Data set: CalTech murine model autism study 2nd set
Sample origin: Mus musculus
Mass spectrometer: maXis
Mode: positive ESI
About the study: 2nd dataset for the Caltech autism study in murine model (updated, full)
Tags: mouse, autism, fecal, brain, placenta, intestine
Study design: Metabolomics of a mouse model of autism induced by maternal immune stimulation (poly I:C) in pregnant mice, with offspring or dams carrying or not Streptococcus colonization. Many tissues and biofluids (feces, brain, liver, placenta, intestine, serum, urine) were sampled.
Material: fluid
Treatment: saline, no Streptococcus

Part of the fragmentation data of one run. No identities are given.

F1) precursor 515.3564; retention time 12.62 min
**over 50%** 515.3552
**4 to 15%** 355.2054
**up to 4%** 190.8956; 215.0076; 259.0624; 306.7293; 356.1364; 427.7489; 457.2836; 467.3768; 469.3111; 490.9767; 512.3777; 513.3568

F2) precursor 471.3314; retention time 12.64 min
**over 50%** 471.3306
**4 to 15%** 80.9475; 140.0656; 247.0323; 422.9702; 426.8065; 446.8542; 468.7401; 469.3913
**up to 4%** 175.1401; 304.8127; 369.6870; 404.9842; 469.3255

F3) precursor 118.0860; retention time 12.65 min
**over 50%** 118.0855
**4 to 15%** 94.9425

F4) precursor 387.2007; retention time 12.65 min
**over 50%** 385.2568; 387.1976
**15 to 50%** 385.2922
**4 to 15%** 103.0774; 202.8997; 234.1257; 273.1108; 283.1456; 299.1323; 318.9556; 323.3196; 329.1372; 341.1942; 385.1445

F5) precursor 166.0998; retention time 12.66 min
**over 50%** 166.0971
**15 to 50%** 124.0875
**4 to 15%** 123.0689; 125.0784; 126.0766

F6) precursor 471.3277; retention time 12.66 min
**over 50%** 471.3276
**4 to 15%** 153.0337; 386.9832; 415.7258; 449.3698; 469.1860; 469.3086; 469.3832
**up to 4%** 85.0999; 138.9014; 208.8896; 259.1353; 303.0713; 450.1382

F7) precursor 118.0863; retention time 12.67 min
**over 50%** 118.0858
**15 to 50%** 116.9733; 118.1214
**4 to 15%** 117.0321; 117.9582; 117.9805

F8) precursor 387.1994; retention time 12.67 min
**over 50%** 387.1974
**15 to 50%** 385.2546
**4 to 15%** 220.8702; 326.8193; 338.3338; 339.2145; 341.1750
**up to 4%** 82.9461; 176.0288; 210.9203; 301.2090; 323.0866; 345.0027; 347.2959

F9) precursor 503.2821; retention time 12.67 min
**over 50%** 503.2838
**4 to 15%** 118.9576; 121.1021; 127.1507; 175.9933; 221.2168; 239.1159; 239.2352; 266.2599; 353.2368; 395.1378; 400.7457; 433.0045; 501.3301

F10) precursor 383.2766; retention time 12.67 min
**over 50%** 383.2787
**4 to 15%** 80.9485; 87.0457; 164.0654; 182.1090; 236.1445; 273.1129; 278.2793; 293.0591; 328.1508; 338.3378; 381.1967; 381.2639

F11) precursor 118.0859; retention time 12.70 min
**over 50%** 118.0854
**4 to 15%** 113.9541

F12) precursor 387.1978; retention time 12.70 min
**over 50%** 385.2541; 387.2008
**15 to 50%** 341.1926
**4 to 15%** 80.9470; 133.9802; 193.1712; 250.9999; 287.0664; 320.8910; 345.2314
**up to 4%** 299.1595; 327.1236; 381.1328; 384.4732

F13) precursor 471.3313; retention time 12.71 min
**over 50%** 471.3302
**up to 4%** 138.9089; 173.0137; 246.0933; 286.0656; 302.9508; 386.9879; 425.9743; 427.2973; 429.2105; 432.9697; 466.9888; 468.3572; 469.3296

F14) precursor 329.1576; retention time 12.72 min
**over 50%** 329.1566
**15 to 50%** 263.8898; 281.8991
**4 to 15%** 77.0538; 137.0932; 161.0250; 179.0926; 234.9533; 247.9004; 273.1296; 280.8998; 281.8365; 283.2807; 327.2839

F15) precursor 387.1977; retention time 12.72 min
**over 50%** 387.1994
**15 to 50%** 341.1945; 385.2591
**4 to 15%** 205.1380; 216.9287; 216.9714; 217.0689; 339.3417; 343.1958; 347.2002; 354.2351; 385.1904; 385.2916; 385.3758

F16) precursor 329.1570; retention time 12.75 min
**over 50%** 329.1562
**15 to 50%** 90.9761
**4 to 15%** 174.9936; 211.2478; 234.8992; 248.8900; 249.8692; 264.8925; 282.2780; 282.9079; 283.1311; 304.1165; 304.9215; 327.3866

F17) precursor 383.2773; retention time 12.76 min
**over 50%** 383.2769
**4 to 15%** 85.1011; 87.0425; 109.1046; 115.9651; 145.0932; 197.0465; 223.1639; 325.1941; 338.3384; 341.1810; 381.0258; 381.1825; 381.3310

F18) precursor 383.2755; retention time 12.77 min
**over 50%** 383.2796
**4 to 15%** 87.0429; 105.0717; 111.1189; 320.2435; 327.1413; 338.2021; 338.3323; 341.2074; 381.1857; 381.2680; 381.3278
**up to 4%** 367.2491; 379.7361

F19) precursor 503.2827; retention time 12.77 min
**over 50%** 503.2832
**4 to 15%** 101.0558; 118.9578; 145.0114; 215.0731; 266.1739; 288.8073; 442.9842; 457.2747; 494.5675; 500.3687; 501.3647
**up to 4%** 166.0811; 262.2074

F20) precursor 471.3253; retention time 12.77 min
**over 50%** 471.3286
**4 to 15%** 80.9506; 221.2262; 290.8378; 316.9782; 455.0397; 469.2883; 469.3268
**up to 4%** 90.9764; 239.9281; 244.8300; 364.1859; 413.2643; 428.0412

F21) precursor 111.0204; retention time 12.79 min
**over 50%** 106.0142
**15 to 50%** 88.0013; 97.0119; 98.0089; 107.0128; 109.0176
**4 to 15%** 108.8430

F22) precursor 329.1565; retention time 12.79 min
**over 50%** 329.1599
**15 to 50%** 281.8983; 286.9914
**4 to 15%** 90.9780; 126.0467; 158.9612; 206.1573; 212.8794; 216.8916; 256.8959; 283.0952; 283.1512; 323.1117; 327.1331

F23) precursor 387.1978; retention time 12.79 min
**over 50%** 385.2570; 387.2005
**4 to 15%** 82.9423; 112.1205; 163.9080; 227.0872; 280.1440; 283.1430; 283.7495; 303.2311; 314.7877; 341.3511; 342.1944; 343.1938

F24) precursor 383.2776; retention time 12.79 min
**over 50%** 383.2770
**15 to 50%** 216.9252
**4 to 15%** 87.0394; 121.1014; 293.1827; 312.9351; 335.1935; 339.2081; 365.2791; 381.0755; 381.1134; 381.1942; 381.2708; 381.3325

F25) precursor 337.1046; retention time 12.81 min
**over 50%** 335.2217
**15 to 50%** 138.9975; 151.0757; 179.0891; 193.0916; 223.1243; 225.2247; 257.9987; 271.1927; 271.9561; 293.1390; 335.1761

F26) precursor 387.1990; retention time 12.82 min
**over 50%** 387.2018
**15 to 50%** 385.2593
**4 to 15%** 208.1899; 234.1520; 341.1836; 344.1209; 385.2117
**up to 4%** 261.8880; 318.2037; 339.2222; 342.7694; 357.2181; 385.3369

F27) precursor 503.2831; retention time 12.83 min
**over 50%** 503.2828
**4 to 15%** 162.9872; 221.2045; 309.1423; 457.2715; 501.3145; 501.3443
**up to 4%** 115.9724; 241.1048; 261.1819; 265.2498; 339.0158; 416.2326; 478.9850

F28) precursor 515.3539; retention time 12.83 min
**over 50%** 515.3555
**4 to 15%** 101.0737; 159.0267; 165.0924; 247.0747; 345.0323; 469.2977; 475.2720; 495.0459; 495.2195; 512.6572; 513.4152
**up to 4%** 119.0959; 513.3792

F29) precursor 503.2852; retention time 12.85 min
**over 50%** 503.2802
**4 to 15%** 97.0982; 142.9910; 158.9908; 191.0296; 211.0739; 265.2431; 331.1331; 399.2312; 400.2521; 447.3890; 457.2704; 501.3376; 501.3768

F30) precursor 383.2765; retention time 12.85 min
**over 50%** 90.9777; 140.0723; 191.1066; 253.1384; 268.9778; 338.3471; 339.3313; 340.3473; 351.1776; 379.8249; 381.2465; 381.2969
**15 to 50%** 80.9485; 138.0280

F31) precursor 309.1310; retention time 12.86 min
**over 50%** 309.1304
**15 to 50%** 301.9207; 307.1836
**4 to 15%** 111.1187; 127.0747; 142.8977; 174.0507; 247.0465; 266.2899; 268.2841; 307.2235

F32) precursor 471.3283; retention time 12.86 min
**over 50%** 471.3282
**4 to 15%** 133.0829; 165.8449; 189.0285; 199.1008; 265.2539; 324.2335; 344.9113; 390.9547; 399.2349; 426.2903; 427.2619; 429.3104; 469.3100

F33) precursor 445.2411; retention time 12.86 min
**over 50%** 445.2397
**15 to 50%** 443.3295
**4 to 15%** 99.0824; 101.0753; 108.9634; 184.0322; 188.8294; 231.1798; 306.1473; 341.1927; 399.2391; 421.9973
**up to 4%** 283.2019; 353.2343

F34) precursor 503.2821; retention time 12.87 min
**over 50%** 503.2787
**4 to 15%** 89.0536; 265.2621; 284.8130; 379.3047; 444.9710; 450.3383; 458.2713; 474.2657; 485.3063; 500.3499; 501.1752; 501.3394
**up to 4%** 121.1021

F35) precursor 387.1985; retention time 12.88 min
**over 50%** 387.2019
**15 to 50%** 385.2572
**4 to 15%** 80.9468; 218.9193; 304.9851; 319.9878; 385.2896; 385.3199
**up to 4%** 82.9436; 219.8867; 224.2079; 283.1510; 319.1848; 346.9645

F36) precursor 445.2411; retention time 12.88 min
**over 50%** 445.2414
**4 to 15%** 238.9030; 399.2325; 411.4597; 443.2948; 443.3362
**up to 4%** 213.1083; 253.0849; 288.2061; 343.0010; 353.1737; 399.1873; 429.3934; 443.2527

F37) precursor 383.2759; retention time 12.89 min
**over 50%** 383.2764
**4 to 15%** 90.9762; 95.0823; 189.0496; 216.9159; 258.2252; 277.1931; 297.3383; 337.2325; 338.3447; 381.1377; 381.3464
**up to 4%** 341.0224; 358.8669

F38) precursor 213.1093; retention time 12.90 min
**over 50%** 213.1106
**15 to 50%** 130.0868
**4 to 15%** 83.0829; 114.0517; 123.1108; 146.0418; 169.9501; 187.1116; 205.0932

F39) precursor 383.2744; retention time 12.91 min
**over 50%** 383.2752
**4 to 15%** 87.0439; 104.9837; 118.9583; 160.0605; 187.9427; 200.9946; 252.8737; 312.9388; 322.0528; 341.1870; 357.7328; 374.7221; 381.2184

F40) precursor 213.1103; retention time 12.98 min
**over 50%** 213.1086
**15 to 50%** 130.0822
**4 to 15%** 87.0369; 154.1267; 195.1213; 196.1210

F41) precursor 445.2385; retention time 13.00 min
**over 50%** 445.2372
**4 to 15%** 140.1508; 343.1884; 353.1833; 354.1856; 361.1842; 399.2452; 443.2994; 443.3374
**up to 4%** 79.0545; 80.9460; 119.0520; 216.9297; 360.9823

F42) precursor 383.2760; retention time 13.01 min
**over 50%** 383.2726
**4 to 15%** 87.0444; 90.9762; 119.0855; 135.1175; 140.0370; 161.1244; 163.1503; 190.8977; 255.2286; 283.1573; 314.9787; 341.1948; 366.2166

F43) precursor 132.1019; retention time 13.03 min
**over 50%** 120.0259; 121.9630; 132.1040
**15 to 50%** 86.0969; 88.0034; 97.0121; 106.0106; 111.0047; 111.0196; 112.0205

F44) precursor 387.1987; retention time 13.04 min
**over 50%** 387.1993
**15 to 50%** 341.1969; 385.2549
**4 to 15%** 80.9485; 115.9633; 117.9595; 238.2589; 242.0324; 248.9492; 249.1568; 327.9523; 339.3420; 341.1311; 385.2895

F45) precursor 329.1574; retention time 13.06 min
**over 50%** 329.1582
**4 to 15%** 77.0054; 98.9758; 149.0546; 158.9610; 215.1324; 229.8987; 253.9026; 258.8893; 263.8865; 282.7520; 327.1754; 327.2132; 327.3322

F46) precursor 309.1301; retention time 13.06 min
**over 50%** 309.1305
**4 to 15%** 110.0249; 156.1607; 158.9626; 251.1293; 251.1820; 269.3063; 271.2815; 293.1731; 307.1040; 307.1534; 307.1846; 307.2689

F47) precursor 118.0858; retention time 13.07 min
**over 50%** 118.0838
**up to 4%** 80.9410

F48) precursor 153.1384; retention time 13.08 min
**over 50%** 153.1372
**4 to 15%** 124.0849; 133.9268

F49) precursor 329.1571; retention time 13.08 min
**over 50%** 329.1552
**4 to 15%** 90.9729; 158.9534; 162.8961; 184.8900; 231.8687; 235.8940; 253.9017; 263.8853; 265.8818; 272.9156; 273.1469; 327.2355; 327.3853

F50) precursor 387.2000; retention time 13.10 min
**over 50%** 387.1979
**15 to 50%** 385.2540
**4 to 15%** 91.9808; 184.8812; 190.9002; 311.2927; 313.1800; 319.9965; 324.8593; 329.1525; 341.2025; 341.7321; 342.2028; 385.3007

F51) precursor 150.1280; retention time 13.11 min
**over 50%** 150.1264
**15 to 50%** 80.9479
**4 to 15%** 82.9436; 107.9649; 118.9685

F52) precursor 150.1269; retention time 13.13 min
**over 50%** 150.1264
**4 to 15%** 82.9428; 91.0542; 131.0839; 134.0991; 135.1037; 136.1084

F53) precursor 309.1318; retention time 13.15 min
**over 50%** 309.1301
**4 to 15%** 80.9468; 125.1295; 140.9113; 172.9187; 239.1483; 265.0429; 266.2847; 307.1530; 307.1878
**up to 4%** 307.0854

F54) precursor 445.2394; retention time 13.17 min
**over 50%** 445.2401
**15 to 50%** 443.3347
**4 to 15%** 140.0456; 399.2349; 400.2435; 416.8847; 443.2774; 443.4286
**up to 4%** 191.1112; 225.0414; 226.9475; 346.2050; 373.3091; 400.2955

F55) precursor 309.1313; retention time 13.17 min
**over 50%** 309.1294
**4 to 15%** 121.0948; 142.9474; 198.1405; 218.9060; 242.9434; 249.2552; 256.1176; 266.0090; 269.2959; 271.3272; 286.8524; 307.1079; 307.2892

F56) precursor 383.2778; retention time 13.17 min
**over 50%** 383.2755
**4 to 15%** 80.9440; 156.1347; 196.1765; 268.1229; 309.1709; 319.1725; 338.2254; 339.1993; 349.2441; 381.0479; 381.0881; 381.1255; 381.3083

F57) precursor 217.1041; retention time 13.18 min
**over 50%** 217.1037
**15 to 50%** 80.9455
**4 to 15%** 90.9796; 133.9253; 134.0701; 148.0879; 153.9377; 155.0714; 162.1009; 173.1072; 177.1143; 178.2063

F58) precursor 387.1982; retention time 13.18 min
**over 50%** 387.1985
**15 to 50%** 385.2537
**4 to 15%** 90.9736; 216.9242; 297.7360; 341.1962
**up to 4%** 218.9218; 282.3063; 283.1551; 296.3315; 302.2196; 329.1904; 330.1567; 385.1279

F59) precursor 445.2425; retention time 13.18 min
**over 50%** 445.2411
**4 to 15%** 166.1281; 208.8022; 328.0081; 329.1632; 341.1913; 342.1738; 400.2469; 436.0425; 443.2968; 443.3358
**up to 4%** 177.1158; 223.9753; 403.0891

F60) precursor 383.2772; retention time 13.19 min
**over 50%** 383.2773
**4 to 15%** 82.9432; 90.9779; 145.0229; 158.9645; 203.1225; 216.9245; 273.1144; 327.1417; 335.0594; 338.3362; 347.9118; 359.1872; 365.2926

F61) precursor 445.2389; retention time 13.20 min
**over 50%** 445.2384
**15 to 50%** 443.2920
**4 to 15%** 193.9923; 266.9492; 367.0794; 399.2315; 400.2292; 402.9855; 424.2845; 443.3345; 443.3926
**up to 4%** 190.8617; 404.3058; 423.0911

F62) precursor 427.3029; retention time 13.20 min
**over 50%** 427.3006
**4 to 15%** 188.9528; 225.9904; 226.9336; 227.2633; 315.0471; 319.0702; 359.9428; 361.0070; 361.2410; 425.2130; 425.4816
**up to 4%** 190.9684; 360.2553

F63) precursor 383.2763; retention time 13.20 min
**over 50%** 383.2750
**4 to 15%** 130.0473; 146.9851; 180.1159; 205.1443; 245.0433; 276.1053; 282.0951; 314.8652; 323.0163; 333.0515; 341.1323; 341.1875; 344.4268

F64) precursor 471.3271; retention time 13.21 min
**over 50%** 471.3283
**4 to 15%** 138.9079; 185.1864; 314.2049; 469.3196
**up to 4%** 80.9460; 138.9787; 148.9241; 207.1026; 255.1047; 361.2635; 425.3237; 450.0466; 468.2722

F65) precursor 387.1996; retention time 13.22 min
**over 50%** 387.2001
**15 to 50%** 385.2591
**4 to 15%** 385.2085
**up to 4%** 168.0741; 216.9226; 218.9887; 245.0722; 307.1192; 339.2489; 341.1843; 342.1928; 370.2058; 384.2742

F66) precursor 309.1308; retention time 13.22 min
**over 50%** 309.1287
**4 to 15%** 97.0994; 140.9018; 240.1262; 240.9549; 246.0931; 249.0818; 266.9938; 267.0974; 291.2069; 307.1573; 307.1908; 307.2234; 307.3106

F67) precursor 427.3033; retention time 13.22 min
**over 50%** 427.3046
**4 to 15%** 90.9769; 425.2112; 425.2863
**up to 4%** 184.8928; 203.1401; 286.9742; 304.9809; 319.0911; 319.1923; 362.9144; 385.2272; 389.1964; 395.4206

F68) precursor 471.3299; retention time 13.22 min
**over 50%** 471.3326
**4 to 15%** 90.9726; 138.8153; 191.1704; 283.1732; 306.9049; 412.0619; 436.1640; 469.2262; 469.3025
**up to 4%** 170.9953; 300.9102; 393.2964; 425.3211

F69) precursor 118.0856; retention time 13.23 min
**over 50%** 118.0859
**4 to 15%** 76.9351

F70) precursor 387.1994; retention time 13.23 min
**over 50%** 387.1988
**15 to 50%** 385.2552; 385.2901
**4 to 15%** 220.9615; 231.8661; 283.1498; 304.9648; 341.1821; 342.1976; 347.2277; 359.1703; 385.1053
**up to 4%** 135.0006; 283.1089

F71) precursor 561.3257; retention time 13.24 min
**over 50%** 559.3811; 559.5161; 561.3258
**4 to 15%** 198.0829; 445.3221; 515.3183; 516.3411; 517.3333; 542.0828; 558.3770; 559.2979; 559.6257
**up to 4%** 194.9609; 349.2646

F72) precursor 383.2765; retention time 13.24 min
**over 50%** 383.2777
**4 to 15%** 90.9763; 176.9283; 203.1288; 216.9249; 217.0701; 261.1676; 314.8361; 334.8072; 341.1917; 381.2090
**up to 4%** 283.1521; 293.1160; 315.0462

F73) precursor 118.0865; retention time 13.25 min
**over 50%** 118.0854
**15 to 50%** 116.9724; 117.9800; 118.1214
**4 to 15%** 117.0982; 117.1153

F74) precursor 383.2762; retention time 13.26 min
**over 50%** 383.2756
**4 to 15%** 82.9434; 87.0428; 205.0644; 208.0913; 216.9221; 223.1049; 281.1371; 341.1953; 381.1770; 381.2466; 381.2862
**up to 4%** 159.1165

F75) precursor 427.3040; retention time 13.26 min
**over 50%** 427.3007
**4 to 15%** 90.9779; 120.9843; 140.1349; 163.0002; 190.8929; 190.9690; 281.1398; 365.0551; 384.1629; 425.3755
**up to 4%** 242.8465; 258.8864; 290.9695

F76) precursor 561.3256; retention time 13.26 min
**over 50%** 559.3792; 559.5175; 561.3243
**4 to 15%** 87.0463; 99.0789; 148.9284; 282.2833; 310.3042; 457.2788; 458.2809; 515.3221; 554.9733; 559.2969; 559.7031

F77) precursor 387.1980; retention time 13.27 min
**over 50%** 387.1971
**15 to 50%** 385.2548
**4 to 15%** 80.9461; 211.1014; 284.0745; 316.0699; 341.1776; 385.2995
**up to 4%** 277.2122; 305.0890; 339.3604; 341.9714; 346.0013; 385.1669

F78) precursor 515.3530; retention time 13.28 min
**over 50%** 515.3538
**4 to 15%** 101.0702; 239.1233; 387.1547; 411.2622; 478.9794; 513.3871
**up to 4%** 197.1998; 327.0898; 368.8980; 381.2466; 418.3893; 431.1551; 512.3928

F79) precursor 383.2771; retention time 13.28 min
**over 50%** 383.2806
**4 to 15%** 87.0421; 156.0341; 207.0996; 293.2820; 309.1848; 324.0890; 336.2603; 337.2354; 339.3537; 357.8588; 367.2708; 374.0770; 381.2265

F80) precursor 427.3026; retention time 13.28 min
**over 50%** 427.3033
**4 to 15%** 185.8871; 190.9047; 194.9069; 226.9564; 258.8951; 348.9550; 365.2014; 425.1741; 425.2892
**up to 4%** 183.1425; 242.8422; 258.8104; 315.0747

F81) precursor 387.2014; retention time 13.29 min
**over 50%** 387.1997
**15 to 50%** 385.2578
**4 to 15%** 216.9211; 219.8440; 283.1489; 341.1978; 346.0267; 385.2149
**up to 4%** 80.9499; 102.0681; 199.1862; 302.2006; 340.3384; 379.9059

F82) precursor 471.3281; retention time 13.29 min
**over 50%** 471.3307
**4 to 15%** 98.0988; 106.9602; 263.0855; 301.1254; 307.0775; 469.3086
**up to 4%** 132.9834; 223.1268; 332.9755; 373.1954; 424.8785; 451.3264; 469.2672

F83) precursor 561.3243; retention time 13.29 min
**over 50%** 559.3841; 559.5170; 561.3216
**4 to 15%** 281.2924; 310.3134; 515.3180; 516.3043; 518.9703; 556.9863; 559.3175
**up to 4%** 185.0715; 226.9507; 266.1492; 538.3335

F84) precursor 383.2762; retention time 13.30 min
**over 50%** 383.2776
**4 to 15%** 87.0500; 239.0832; 273.9751; 317.1770; 319.2632; 327.2752; 337.1405; 339.3490; 341.1797; 381.1349; 381.2578
**up to 4%** 123.0434; 192.9001

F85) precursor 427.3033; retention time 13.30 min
**over 50%** 427.3041
**4 to 15%** 247.0154; 326.9731; 386.2167
**up to 4%** 90.9759; 101.0722; 261.8911; 300.9650; 310.8540; 409.2605; 425.1473; 425.2169; 425.2551; 425.3602

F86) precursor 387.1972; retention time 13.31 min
**over 50%** 387.1989
**15 to 50%** 385.2602
**4 to 15%** 329.1910; 341.2020; 385.1793; 385.2183
**up to 4%** 82.9447; 104.8821; 147.0545; 262.1384; 283.1546; 287.0996; 341.1543; 342.1982

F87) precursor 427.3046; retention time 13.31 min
**over 50%** 427.3027
**4 to 15%** 184.8948; 190.9028; 200.9716; 233.1595; 236.0648; 259.8937; 306.8955; 339.9222; 351.6985; 425.1367; 425.1764; 425.2829; 425.3441

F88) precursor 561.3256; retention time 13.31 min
**over 50%** 559.3738; 559.5164; 561.3255
**4 to 15%** 90.9759; 226.9489; 310.3183; 435.9985; 457.2862; 491.2780; 515.3223; 536.3702; 559.1449; 559.4547
**up to 4%** 559.6040

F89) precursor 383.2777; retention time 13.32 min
**over 50%** 383.2739
**4 to 15%** 81.0704; 216.9268; 245.0754; 249.0305; 252.0535; 278.0506; 296.2991; 298.9568; 315.2027; 334.8130; 338.3305; 381.1773; 381.2664

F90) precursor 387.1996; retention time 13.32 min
**over 50%** 387.1992
**15 to 50%** 385.2570
**4 to 15%** 80.9489; 341.1923; 385.1130; 385.2106
**up to 4%** 82.9474; 216.9218; 218.1918; 284.1551; 327.1414; 340.7757; 344.9435; 384.3207

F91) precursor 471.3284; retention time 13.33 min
**over 50%** 471.3291
**4 to 15%** 132.9899; 242.2123; 402.1691; 468.4421
**up to 4%** 173.0903; 283.1529; 306.8827; 308.1044; 423.9487; 426.2272; 449.0035; 467.3443; 469.2963
